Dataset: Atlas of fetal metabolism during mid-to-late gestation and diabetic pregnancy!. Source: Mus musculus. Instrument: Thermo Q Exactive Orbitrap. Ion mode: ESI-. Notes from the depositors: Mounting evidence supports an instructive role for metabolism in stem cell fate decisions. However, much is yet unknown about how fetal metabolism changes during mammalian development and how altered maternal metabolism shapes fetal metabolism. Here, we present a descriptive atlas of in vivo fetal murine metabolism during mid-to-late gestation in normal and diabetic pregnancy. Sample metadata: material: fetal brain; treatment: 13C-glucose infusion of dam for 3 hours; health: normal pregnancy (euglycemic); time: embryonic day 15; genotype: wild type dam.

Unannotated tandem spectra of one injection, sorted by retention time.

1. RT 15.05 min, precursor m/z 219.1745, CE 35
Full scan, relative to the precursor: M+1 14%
219.1745 : 100
78.9574 : 1

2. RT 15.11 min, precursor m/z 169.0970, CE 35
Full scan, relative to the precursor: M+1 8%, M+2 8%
169.0968 : 100
125.0962 : 10
71.0124 : 8
142.9072 : 8

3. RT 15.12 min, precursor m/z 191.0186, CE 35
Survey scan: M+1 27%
87.0073 : 100
111.0074 : 78
85.0281 : 27
112.0114 : 16
57.0333 : 13
164.9393 : 12
191.0192 : 11
129.0183 : 8
88.0109 : 8
150.0519 : 6
71.0123 : 5

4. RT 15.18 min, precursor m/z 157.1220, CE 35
90.9698 : 100
157.1220 : 50
74.9924 : 8
113.0596 : 4
78.9576 : 3
134.9716 : 2
133.0169 : 2

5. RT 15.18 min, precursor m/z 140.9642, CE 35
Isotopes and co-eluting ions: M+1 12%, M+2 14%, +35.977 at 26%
74.9923 : 100
75.9932 : 6
140.9641 : 4
117.0398 : 3
122.9663 : 2
56.9943 : 2
60.9916 : 2

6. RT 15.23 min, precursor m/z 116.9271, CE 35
116.9271 : 100
99.9242 : 18
60.9917 : 13
73.0281 : 7
72.9682 : 4
74.9922 : 3
59.0122 : 1
52.9252 : 1

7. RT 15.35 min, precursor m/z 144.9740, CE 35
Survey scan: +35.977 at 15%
56.9944 : 100
60.9916 : 19
101.0593 : 15
83.0487 : 12
100.9842 : 11
100.9238 : 5
52.0448 : 4
93.8885 : 4

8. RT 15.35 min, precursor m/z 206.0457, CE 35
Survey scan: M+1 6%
166.0529 : 100
74.9925 : 11
188.9383 : 8
56.9944 : 7
140.9644 : 5
79.9557 : 3
104.0631 : 2

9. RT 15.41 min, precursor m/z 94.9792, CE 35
76.9685 : 100
94.9791 : 56

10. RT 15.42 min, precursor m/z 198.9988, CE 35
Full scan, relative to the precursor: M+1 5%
128.9954 : 100
68.9943 : 24
58.9924 : 23
146.9862 : 14
154.9586 : 9
78.9577 : 2

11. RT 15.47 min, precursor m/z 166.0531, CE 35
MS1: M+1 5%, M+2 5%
166.0529 : 100
79.9558 : 36
68.9943 : 12
122.9660 : 5
140.9768 : 3
80.9637 : 2
60.9916 : 1

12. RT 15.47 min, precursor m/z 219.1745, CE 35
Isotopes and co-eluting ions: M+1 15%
219.1745 : 100
219.2628 : 1
219.1398 : 1
219.2195 : 1
219.0980 : 1

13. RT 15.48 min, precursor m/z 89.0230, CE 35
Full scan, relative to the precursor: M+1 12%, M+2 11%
89.0230 : 100
73.0099 : 4
57.9542 : 2

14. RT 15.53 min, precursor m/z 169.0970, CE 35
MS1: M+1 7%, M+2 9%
169.0967 : 100
150.9367 : 8
125.0956 : 8
142.1222 : 7
141.9811 : 7
125.1073 : 6
99.8732 : 6
70.0165 : 5

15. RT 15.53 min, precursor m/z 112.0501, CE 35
112.0502 : 100
68.9944 : 29
90.6394 : 5
51.3759 : 4

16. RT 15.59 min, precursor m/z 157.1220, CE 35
90.9698 : 100
157.1220 : 55
74.9923 : 11
134.9716 : 4
113.0595 : 4
133.0169 : 2
78.9572 : 2

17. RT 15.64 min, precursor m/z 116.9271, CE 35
116.9271 : 100
60.9917 : 19
99.9243 : 18
73.0280 : 8
72.9683 : 6
74.9922 : 3
100.9244 : 1
59.0124 : 1
90.9380 : 1
59.9892 : 1

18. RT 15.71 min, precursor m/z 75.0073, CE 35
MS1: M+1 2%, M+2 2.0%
75.0073 : 100
72.9917 : 4
57.5438 : 2
66.5306 : 2
51.8633 : 2

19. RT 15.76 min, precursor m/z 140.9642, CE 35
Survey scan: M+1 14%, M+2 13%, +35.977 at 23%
74.9923 : 100
75.9933 : 6
56.9945 : 4
117.0395 : 4
140.9644 : 4
122.9665 : 2

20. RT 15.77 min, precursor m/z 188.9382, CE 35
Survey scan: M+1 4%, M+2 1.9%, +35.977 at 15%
188.9382 : 100
56.9944 : 66
148.9604 : 20
114.9632 : 16
59.9839 : 12
80.0583 : 4
128.0042 : 4

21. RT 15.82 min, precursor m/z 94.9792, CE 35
76.9685 : 100
94.9791 : 64

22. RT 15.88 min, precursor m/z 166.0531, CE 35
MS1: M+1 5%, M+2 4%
166.0529 : 100
79.9558 : 39
68.9943 : 14
122.9660 : 5
80.9637 : 3
140.9767 : 3
60.9917 : 2

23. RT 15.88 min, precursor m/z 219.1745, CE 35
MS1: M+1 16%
219.1745 : 100
219.2100 : 1
219.2586 : 1
219.0791 : 1
219.1286 : 1

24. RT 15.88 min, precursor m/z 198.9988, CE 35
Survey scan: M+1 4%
128.9954 : 100
68.9943 : 27
58.9924 : 23
146.9862 : 16
154.9585 : 10
176.9410 : 3

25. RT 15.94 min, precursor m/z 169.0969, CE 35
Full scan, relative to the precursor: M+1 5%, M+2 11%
169.0968 : 100
125.0958 : 16
142.1217 : 11
117.9473 : 10
100.9878 : 9
73.9345 : 7
62.0851 : 7

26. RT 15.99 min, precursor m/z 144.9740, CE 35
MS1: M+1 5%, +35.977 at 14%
56.9944 : 100
100.9841 : 20
101.0596 : 15
60.9917 : 11
83.0489 : 10
99.0409 : 9

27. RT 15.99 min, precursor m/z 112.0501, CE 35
112.0502 : 100
68.9942 : 26
98.2045 : 4
61.2324 : 4
61.2570 : 3

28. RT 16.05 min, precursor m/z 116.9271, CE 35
116.9271 : 100
99.9243 : 16
60.9917 : 15
73.0280 : 8
72.9682 : 7
74.9922 : 3
99.8753 : 1
90.9696 : 1
59.0124 : 1
112.9682 : 1
76.9690 : 1
79.0692 : 1

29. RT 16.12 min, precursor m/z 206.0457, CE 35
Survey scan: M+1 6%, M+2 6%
166.0530 : 100
74.9922 : 12
188.9386 : 6
79.9560 : 6
140.9646 : 5
56.9946 : 5
134.9027 : 3
174.8857 : 3
158.9756 : 2

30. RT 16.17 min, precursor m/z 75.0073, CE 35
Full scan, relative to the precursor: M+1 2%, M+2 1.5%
75.0072 : 100
72.9917 : 3
73.0280 : 3
58.7316 : 2
61.1626 : 2
65.0854 : 2
53.3505 : 2
56.8515 : 2
50.3508 : 2

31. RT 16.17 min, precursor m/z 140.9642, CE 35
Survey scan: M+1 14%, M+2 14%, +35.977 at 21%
74.9923 : 100
75.9930 : 6
140.9644 : 2

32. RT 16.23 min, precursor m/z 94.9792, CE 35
76.9685 : 100
94.9791 : 61

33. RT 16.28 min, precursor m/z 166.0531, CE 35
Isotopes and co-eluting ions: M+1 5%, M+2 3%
166.0530 : 100
79.9558 : 33
68.9943 : 12
122.9660 : 6
140.9766 : 3
80.9638 : 3
60.9917 : 2
122.0317 : 1

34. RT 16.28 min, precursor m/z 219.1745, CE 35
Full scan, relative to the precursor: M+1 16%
219.1745 : 100
219.2596 : 1
219.0809 : 1
219.2191 : 1
219.1306 : 1

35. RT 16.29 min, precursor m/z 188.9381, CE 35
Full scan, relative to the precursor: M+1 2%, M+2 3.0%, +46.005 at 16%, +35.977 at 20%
188.9380 : 100
56.9944 : 52
148.9601 : 15
114.9634 : 10
59.9839 : 8
162.9590 : 5
102.0548 : 4
99.0415 : 4
187.2124 : 3
54.9585 : 3

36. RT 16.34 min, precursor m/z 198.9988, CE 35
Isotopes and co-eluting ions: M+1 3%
128.9954 : 100
68.9943 : 26
58.9925 : 22
146.9861 : 14
154.9584 : 13
78.9578 : 3
176.9411 : 3
130.9914 : 3
90.9702 : 2

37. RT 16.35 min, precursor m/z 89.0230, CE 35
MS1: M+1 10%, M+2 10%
89.0230 : 100
59.0123 : 4
73.0102 : 3

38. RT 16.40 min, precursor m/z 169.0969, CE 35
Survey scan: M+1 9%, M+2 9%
169.0967 : 100
125.0957 : 17
150.9376 : 8
94.9916 : 6
144.9052 : 6

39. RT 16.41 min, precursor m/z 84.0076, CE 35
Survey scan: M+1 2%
76.0841 : 100
51.7978 : 79

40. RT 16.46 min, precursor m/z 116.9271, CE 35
116.9270 : 100
60.9916 : 21
99.9242 : 20
73.0281 : 10
72.9682 : 8
74.9922 : 4
59.0124 : 2
57.9140 : 1
59.0230 : 1
